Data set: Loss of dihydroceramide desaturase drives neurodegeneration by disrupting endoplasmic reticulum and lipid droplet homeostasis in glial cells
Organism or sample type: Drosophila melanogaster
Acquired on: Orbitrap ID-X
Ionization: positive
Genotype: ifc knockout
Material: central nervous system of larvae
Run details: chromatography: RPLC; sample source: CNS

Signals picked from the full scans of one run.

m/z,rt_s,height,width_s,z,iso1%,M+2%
431.231,140,5.2e4,4,-,-,-
260.258,140,4.6e4,5,-,-,-
474.298,140,2.2e5,4,1,26,-
488.314,140,1.8e5,4,1,32,-
583.393,140,5.3e4,4,2,59,-
390.337,141,4.7e4,5,1,35,-
388.242,141,4.0e4,4,-,-,-
459.249,142,7.4e4,6,-,-,-
302.269,142,6.4e4,4,-,-,-
488.301,143,2.2e5,5,-,-,-
516.332,143,1.7e5,6,1,32,-
281.111,143,7.5e4,8,1,22,-
561.380,143,6.3e4,4,1,26,-
557.065,143,4.0e4,4,3,77,-
542.725,143,3.9e4,5,3,53,-
527.715,144,5.1e4,6,3,108,-
616.463,144,1.0e5,9,-,-,-
489.304,144,6.8e4,6,-,-,-
437.194,144,4.3e4,8,1,24,-
542.390,144,6.7e4,5,1,19,-
539.367,145,6.0e4,5,2,58,-
457.222,145,4.9e4,4,1,33,-
544.327,146,9.5e4,4,1,30,-
353.107,146,5.7e4,6,-,-,-
513.039,146,5.6e4,5,3,74,-
760.542,146,4.2e4,6,2,97,-
502.280,146,1.4e5,4,1,30,-
517.354,146,5.6e4,4,1,24,-
498.364,146,5.1e4,6,-,-,-
574.301,146,5.9e4,5,1,35,-
458.311,146,4.1e4,4,-,-,-
356.316,147,5.0e4,4,1,23,-
450.307,147,4.6e4,42,-,-,-
738.529,147,6.4e4,6,2,70,-
230.248,148,5.7e4,7,1,17,-
716.516,148,7.0e4,5,2,76,-
483.688,148,4.0e4,5,3,87,-
474.285,148,5.3e4,8,1,35,-
540.411,148,4.4e4,6,2,60,-
495.340,148,3.9e4,5,2,57,-
672.489,149,1.1e5,5,2,66,-
694.503,149,1.1e5,6,2,70,-
413.196,149,4.0e4,13,1,30,-
424.327,149,7.9e4,5,1,25,-
486.249,149,4.3e4,4,1,33,-
650.476,150,1.1e5,6,2,72,-
628.463,150,1.1e5,5,2,67,-
295.101,151,3.8e4,4,-,-,-
606.450,151,8.3e4,6,2,75,-
584.437,151,6.8e4,7,2,68,-
562.424,151,5.6e4,6,2,71,-
590.887,153,1.7e5,7,-,-,-
423.358,153,5.4e4,6,-,-,-
884.594,153,4.3e4,5,1,54,-
1179.762,154,5.9e4,7,1,61,26
590.385,154,2.4e5,7,1,30,-
526.359,154,2.4e5,4,1,29,6
393.926,154,4.3e4,5,-,-,-
554.390,154,4.2e4,4,-,-,-
354.240,155,1.4e5,5,1,22,-
348.059,155,5.4e4,7,-,-,-
840.568,155,5.8e4,5,1,54,-
352.306,157,5.7e4,5,-,-,-
796.542,157,5.7e4,5,1,39,-
307.248,157,5.4e4,5,1,16,-
497.398,158,4.4e4,4,-,-,-
414.240,158,4.2e4,4,1,31,-
511.414,158,6.3e4,4,-,-,-
674.505,158,4.8e4,7,1,43,-
482.332,159,4.4e4,5,1,28,-
295.101,159,5.6e4,4,-,-,-
752.516,160,5.2e4,5,1,42,-
547.062,160,3.9e4,6,3,109,-
532.386,161,5.5e4,6,3,77,-
517.711,161,4.5e4,6,-,-,-
265.079,161,8.6e4,7,-,-,-
708.489,162,4.6e4,5,1,39,-
274.274,162,1.8e5,6,1,16,-
767.550,162,4.7e4,6,2,68,-
488.360,162,4.0e4,8,3,60,-
655.398,162,3.8e4,5,2,103,-
331.217,162,1.1e5,4,1,23,-
256.300,163,3.1e5,5,1,19,-
540.374,163,1.8e5,4,1,28,-
723.523,163,6.6e4,7,2,103,-
256.263,163,5.0e4,5,-,-,-
745.536,163,4.9e4,7,2,97,-
518.045,163,3.9e4,6,-,-,-
503.036,163,5.0e4,6,3,67,-
701.510,165,7.5e4,6,2,82,-
664.463,165,3.8e4,5,-,-,-
679.497,165,7.4e4,7,2,84,-
339.153,165,6.1e4,6,1,23,-
657.484,165,8.1e4,6,2,76,-
482.369,167,1.1e5,6,1,27,-
635.471,167,6.6e4,6,2,72,-
613.458,167,5.7e4,7,2,67,-
591.445,167,4.2e4,7,2,66,-
313.083,168,9.6e4,8,1,19,10
372.311,170,2.0e5,5,1,24,-
266.150,170,9.8e4,4,1,16,-
210.087,170,4.5e4,5,-,-,-
501.409,170,4.2e4,9,-,-,-
484.306,171,3.0e5,5,1,34,5
470.290,171,1.0e5,5,1,31,-
442.259,172,2.9e5,5,1,30,4
498.322,172,1.1e5,5,1,33,-
397.201,172,9.3e4,5,1,26,-
414.228,172,5.5e4,4,1,24,-
430.259,172,5.4e4,5,1,29,-
371.327,173,9.4e4,5,1,22,-
483.647,173,1.2e5,25,3,94,-
724.966,174,2.1e5,23,1,43,-
506.267,174,1.5e5,5,1,30,34
534.298,174,1.1e5,4,1,30,31
245.111,174,7.3e4,5,1,14,-
450.204,175,5.6e4,4,1,26,30
482.432,175,4.4e4,4,-,-,-
605.406,175,4.0e4,5,2,55,-
524.479,175,1.2e5,4,1,35,-
538.494,175,1.0e5,4,1,31,-
484.315,175,5.7e4,22,3,48,-
725.468,175,1.8e5,21,2,49,-
583.393,175,7.0e4,5,2,75,-
898.573,175,4.3e4,5,-,-,-
792.568,175,4.1e4,99,-,-,-
452.322,176,4.5e4,5,1,28,-
732.547,176,4.1e4,9,1,41,-
580.272,176,1.7e5,5,1,28,10
468.309,177,4.4e4,5,-,-,-
561.380,177,1.5e5,5,2,65,-
854.547,177,8.7e4,6,1,48,-
329.316,177,5.3e4,5,-,-,-
1104.724,177,4.4e4,5,1,62,-
748.542,177,4.3e4,43,1,46,-
566.409,177,3.9e4,6,-,-,-
537.058,178,4.4e4,7,3,86,-
704.516,179,6.5e4,24,-,-,-
551.734,179,4.1e4,6,-,-,-
810.521,179,1.7e5,5,1,48,11
539.366,180,3.0e5,5,2,56,-
494.324,180,1.4e5,5,1,27,-
1060.699,180,1.1e5,5,1,59,22
522.383,180,4.4e4,7,3,80,-
369.084,181,6.3e4,5,1,19,-
752.544,181,5.3e4,7,2,69,-
650.447,181,3.9e4,6,1,51,-
766.495,182,3.1e5,5,1,43,-
531.369,182,5.0e4,5,2,51,-
1016.672,182,2.8e5,5,1,62,20
660.489,182,8.7e4,10,-,-,-
708.518,183,5.6e4,7,2,80,-
730.531,183,5.1e4,7,2,80,-
664.492,184,5.5e4,7,2,65,-
616.463,184,1.1e5,12,-,-,-
509.356,184,8.5e4,4,2,45,-
1000.678,184,8.1e4,5,1,50,25
750.500,184,7.8e4,4,1,36,-
606.421,184,6.0e4,6,1,35,-
686.505,184,5.7e4,8,2,77,-
486.827,184,6.0e4,4,2,49,-
706.474,186,1.5e5,5,1,43,11
642.479,186,4.3e4,8,1,32,-
956.651,186,1.6e5,4,1,58,18
464.814,186,1.2e5,5,2,53,-
487.343,187,8.1e4,4,2,44,-
617.466,187,4.3e4,11,-,-,-
662.448,188,3.2e5,5,1,38,9
639.372,188,5.4e4,4,1,38,-
540.411,188,1.1e5,8,1,34,-
253.239,188,1.0e5,14,-,-,-
562.395,188,8.5e4,6,1,31,-
572.437,188,1.4e5,10,1,35,7
442.801,188,1.2e5,5,2,61,-
905.523,188,6.0e4,5,-,-,-
452.277,189,9.8e4,5,1,20,-
408.368,189,6.2e4,5,-,-,-
889.549,189,4.2e4,5,1,57,-
595.345,190,9.8e4,5,1,31,-
611.319,190,6.5e4,4,1,30,-
518.369,190,9.9e4,6,1,29,-
390.321,190,8.8e4,5,1,21,-
208.181,191,4.4e4,23,-,-,-
924.791,191,2.4e5,278,-,-,-
198.953,191,7.0e4,94,-,-,-
573.375,192,4.8e4,4,-,-,-
551.319,192,2.2e5,4,1,31,-
528.411,192,1.8e5,10,1,33,-
861.497,192,1.4e5,4,1,45,15
305.168,192,1.1e5,5,1,17,-
567.293,192,9.7e4,4,1,40,-
845.523,192,8.4e4,5,1,51,-
494.324,192,2.8e5,5,1,31,-
1299.794,192,6.5e4,37,-,-,-
474.343,193,1.1e5,5,1,23,-
572.416,193,7.5e4,4,1,43,-
866.620,193,7.1e4,5,-,-,-
823.552,193,5.2e4,4,-,-,-
484.385,194,2.3e5,10,1,22,-
523.267,194,7.0e4,5,1,24,-
